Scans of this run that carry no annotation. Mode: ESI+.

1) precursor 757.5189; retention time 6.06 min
++++, 60-100% | 757.518
+, 0-5% | 115.071 157.103 175.130 215.147 267.176 337.102 360.254 755.548 755.601

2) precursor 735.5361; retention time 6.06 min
++++, 60-100% | 108.081 117.087 175.131 233.174
+++, 25-60% | 99.075 115.071 137.102 166.125 204.153 409.270

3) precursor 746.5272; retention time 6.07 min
++++, 60-100% | 744.841
+++, 25-60% | 117.088 175.132 186.123 215.144 244.164 273.187 302.207
++, 5-25% | 157.102 233.174

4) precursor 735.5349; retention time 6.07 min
++++, 60-100% | 108.083 117.087 137.103 175.130 204.153 233.175
+++, 25-60% | 157.120 166.127 262.197 291.217

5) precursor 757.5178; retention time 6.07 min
++++, 60-100% | 757.517
+, 0-5% | 99.076 337.110 445.231 563.378 564.383 621.421 755.039 755.543 755.609

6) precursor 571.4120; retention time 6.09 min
++++, 60-100% | 115.110 173.150 185.133 214.154
+++, 25-60% | 81.026 231.194 233.174 272.201 337.099
++, 5-25% | 429.280

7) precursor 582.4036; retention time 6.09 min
++++, 60-100% | 582.402
+, 0-5% | 173.147 214.153 272.187 337.105 505.305 558.026 579.445 579.665 580.434

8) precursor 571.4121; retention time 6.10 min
++++, 60-100% | 81.026 115.108 173.154 185.132 214.154
+++, 25-60% | 89.055 117.088 231.197 569.444
++, 5-25% | 429.282

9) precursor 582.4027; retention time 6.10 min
++++, 60-100% | 582.403
+, 0-5% | 111.080 214.151 243.172 255.210 265.147 365.132 425.309 558.023 580.431

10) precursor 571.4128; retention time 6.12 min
++++, 60-100% | 81.027 115.108 173.152 185.133 214.156
+++, 25-60% | 117.089 175.130 231.191 243.174
++, 5-25% | 371.238

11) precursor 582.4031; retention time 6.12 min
++++, 60-100% | 582.403
+, 0-5% | 173.153 214.151 267.158 272.195 558.013 579.357 579.426 579.660 579.933

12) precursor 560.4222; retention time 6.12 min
++++, 60-100% | 115.109 117.087 175.132
+++, 25-60% | 173.152 233.178
++, 5-25% | 99.075 101.091 115.074 176.136 291.209

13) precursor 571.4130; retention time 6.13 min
++++, 60-100% | 81.026 115.108 173.151 185.133 214.153
+++, 25-60% | 117.087 231.194 243.176
++, 5-25% | 174.155 493.412

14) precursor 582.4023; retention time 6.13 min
++++, 60-100% | 582.403
+, 0-5% | 115.108 116.112 214.153 289.236 562.514 565.707 579.924 580.429 580.460

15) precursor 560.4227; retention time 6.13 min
++++, 60-100% | 117.087 173.150
+++, 25-60% | 115.109 175.130 233.176
++, 5-25% | 99.075 101.092 176.138 291.215 349.254

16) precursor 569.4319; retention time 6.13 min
++++, 60-100% | 81.025 115.108 173.151
+++, 25-60% | 117.087 185.132 214.154
++, 5-25% | 175.132 231.192 243.173 569.436

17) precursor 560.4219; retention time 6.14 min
++++, 60-100% | 117.088 175.132
+++, 25-60% | 115.108 173.152
++, 5-25% | 101.093 115.072 118.090 174.153 233.174 291.215

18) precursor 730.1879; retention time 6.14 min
++++, 60-100% | 117.088 175.132
+++, 25-60% | 87.039 101.092 108.082 115.071 137.104 215.149 233.174 447.293

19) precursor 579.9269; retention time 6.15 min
++++, 60-100% | 115.107 260.238 560.497
+++, 25-60% | 173.150 231.206 277.219 337.108 576.426 577.386 577.431

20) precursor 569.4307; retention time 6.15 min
++++, 60-100% | 115.108 173.152 185.131 214.154
+++, 25-60% | 81.027 117.088
++, 5-25% | 231.197 233.173 243.177 371.242

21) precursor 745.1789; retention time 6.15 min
++++, 60-100% | 745.176
+++, 25-60% | 742.499 742.995
++, 5-25% | 87.039 117.088 175.131 186.122 447.293 741.520 743.504

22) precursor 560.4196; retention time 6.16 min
++++, 60-100% | 117.087
+++, 25-60% | 115.108 173.152 175.131 233.173
++, 5-25% | 99.075 101.092 115.071 118.095 291.221

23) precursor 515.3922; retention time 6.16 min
++++, 60-100% | 515.390
++, 5-25% | 108.084 137.009 145.013 161.132 325.216 381.794 400.932 489.806 513.423

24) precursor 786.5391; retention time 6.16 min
++++, 60-100% | 786.540
+++, 25-60% | 365.139
++, 5-25% | 99.082 159.134 337.103 366.150 471.309 783.189 783.579 784.628

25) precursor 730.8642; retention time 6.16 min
++++, 60-100% | 108.082 117.087 137.105 175.130
+++, 25-60% | 87.038 101.090 166.125 195.149 215.150 233.172

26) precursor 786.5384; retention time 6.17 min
++++, 60-100% | 786.537
++, 5-25% | 365.133 783.601 784.058 784.561
+, 0-5% | 117.088 166.124 337.107 366.140 471.307

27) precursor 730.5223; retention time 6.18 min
++++, 60-100% | 117.087 166.126 175.130 233.175
+++, 25-60% | 115.070 137.103 186.121 195.146 215.150 447.294

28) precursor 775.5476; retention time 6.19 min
++++, 60-100% | 175.128 186.123 215.143 244.164 273.186
+++, 25-60% | 117.088 233.173 389.258 447.289 505.338

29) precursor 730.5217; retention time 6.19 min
++++, 60-100% | 108.081 117.087 175.131 233.174
+++, 25-60% | 137.103 157.120 166.126 186.125 215.151 291.222

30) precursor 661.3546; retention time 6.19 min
++++, 60-100% | 661.359
++, 5-25% | 117.087 175.133 411.365 581.461
+, 0-5% | 177.108 233.176 607.388 658.487 659.416

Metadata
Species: Homo sapiens
Mass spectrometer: maXis
Material: skin
Clinical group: healthy
Project: DrugMetabolism
